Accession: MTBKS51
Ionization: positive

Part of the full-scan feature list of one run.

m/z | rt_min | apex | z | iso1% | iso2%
756.619 | 16.66 | 4.3e1 | - | - | -
406.337 | 16.66 | 4.2e1 | - | - | -
750.511 | 16.66 | 4.2e1 | - | - | -
800.585 | 16.66 | 3.9e1 | - | - | -
445.309 | 16.67 | 1.4e2 | - | - | -
551.518 | 16.67 | 1.3e2 | - | - | -
619.569 | 16.67 | 1.3e2 | - | - | -
261.146 | 16.67 | 1.1e2 | - | - | -
415.288 | 16.67 | 9.5e1 | - | - | -
497.466 | 16.67 | 8.6e1 | - | - | -
381.314 | 16.67 | 6.4e1 | - | - | -
367.299 | 16.67 | 6.3e1 | - | - | -
653.654 | 16.67 | 4.2e1 | - | - | -
689.512 | 16.67 | 4.1e1 | - | - | -
113.132 | 16.67 | 3.6e1 | - | - | -
621.593 | 16.68 | 1.2e2 | - | - | -
512.405 | 16.68 | 1.1e2 | - | - | -
437.371 | 16.68 | 1.1e2 | - | - | -
690.664 | 16.68 | 8.6e1 | - | - | -
438.382 | 16.68 | 1.4e2 | - | - | -
495.450 | 16.68 | 1.2e2 | - | - | -
684.580 | 16.68 | 1.2e2 | - | - | -
475.374 | 16.68 | 1.1e2 | - | - | -
631.569 | 16.68 | 9.6e1 | - | - | -
540.430 | 16.68 | 7.5e1 | - | - | -
702.666 | 16.68 | 6.9e1 | - | - | -
784.605 | 16.68 | 6.3e1 | - | - | -
433.347 | 16.68 | 5.9e1 | - | - | -
659.614 | 16.68 | 5.7e1 | - | - | -
710.610 | 16.68 | 5.4e1 | - | - | -
412.371 | 16.68 | 4.8e1 | - | - | -
442.429 | 16.68 | 3.7e1 | - | - | -
558.478 | 16.69 | 1.3e2 | - | - | -
517.421 | 16.69 | 1.1e2 | - | - | -
654.575 | 16.69 | 9.2e1 | - | - | -
665.651 | 16.69 | 6.7e1 | - | - | -
614.547 | 16.70 | 1.2e2 | - | - | -
644.596 | 16.70 | 1.2e2 | - | - | -
627.523 | 16.70 | 1.2e2 | - | - | -
623.609 | 16.70 | 9.8e1 | - | - | -
461.371 | 16.70 | 9.5e1 | - | - | -
688.650 | 16.70 | 9.5e1 | - | - | -
616.457 | 16.70 | 8.2e1 | - | - | -
443.332 | 16.70 | 7.3e1 | - | - | -
703.522 | 16.70 | 6.6e1 | - | - | -
583.471 | 16.70 | 6.3e1 | - | - | -
711.586 | 16.70 | 5.9e1 | - | - | -
705.671 | 16.70 | 5.4e1 | - | - | -
407.331 | 16.70 | 5.3e1 | - | - | -
395.329 | 16.70 | 4.3e1 | - | - | -
549.497 | 16.71 | 1.5e2 | - | - | -
479.417 | 16.71 | 1.1e2 | - | - | -
463.389 | 16.71 | 9.1e1 | - | - | -
489.405 | 16.71 | 8.3e1 | - | - | -
700.651 | 16.71 | 6.8e1 | - | - | -
716.675 | 16.71 | 6.1e1 | - | - | -
747.547 | 16.71 | 5.7e1 | - | - | -
711.601 | 16.71 | 5.6e1 | - | - | -
639.645 | 16.71 | 5.1e1 | - | - | -
732.714 | 16.71 | 4.6e1 | - | - | -
472.362 | 16.71 | 4.3e1 | - | - | -
349.287 | 16.71 | 4.0e1 | - | - | -
664.646 | 16.72 | 1.3e2 | - | - | -
357.257 | 16.72 | 1.2e2 | - | - | -
652.643 | 16.72 | 8.7e1 | - | - | -
583.577 | 16.72 | 8.5e1 | - | - | -
746.549 | 16.72 | 6.9e1 | - | - | -
714.663 | 16.72 | 5.6e1 | - | - | -
419.336 | 16.72 | 5.4e1 | - | - | -
790.590 | 16.72 | 5.1e1 | - | - | -
417.310 | 16.72 | 4.7e1 | - | - | -
553.527 | 16.73 | 1.2e2 | - | - | -
487.376 | 16.73 | 1.1e2 | - | - | -
617.565 | 16.73 | 9.9e1 | - | - | -
439.390 | 16.73 | 7.0e1 | - | - | -
448.374 | 16.73 | 6.7e1 | - | - | -
679.653 | 16.73 | 6.5e1 | - | - | -
428.403 | 16.73 | 3.9e1 | - | - | -
640.565 | 16.74 | 1.2e2 | - | - | -
617.556 | 16.74 | 1.1e2 | - | - | -
502.417 | 16.74 | 8.6e1 | - | - | -
691.655 | 16.74 | 6.4e1 | - | - | -
680.682 | 16.74 | 6.3e1 | - | - | -
663.647 | 16.74 | 5.9e1 | - | - | -
499.490 | 16.74 | 3.9e1 | - | - | -
633.592 | 16.74 | 1.3e2 | - | - | -
511.484 | 16.74 | 1.1e2 | - | - | -
584.592 | 16.74 | 6.3e1 | - | - | -
598.605 | 16.74 | 5.3e1 | - | - | -
513.511 | 16.74 | 4.8e1 | - | - | -
673.516 | 16.74 | 4.7e1 | - | - | -
416.306 | 16.74 | 4.1e1 | - | - | -
802.605 | 16.74 | 3.9e1 | - | - | -
698.591 | 16.75 | 1.1e2 | - | - | -
599.503 | 16.75 | 9.5e1 | - | - | -
585.477 | 16.75 | 9.4e1 | - | - | -
694.608 | 16.75 | 5.9e1 | - | - | -
720.710 | 16.75 | 4.3e1 | - | - | -
750.671 | 16.75 | 3.9e1 | - | - | -
619.570 | 16.76 | 1.3e2 | - | - | -
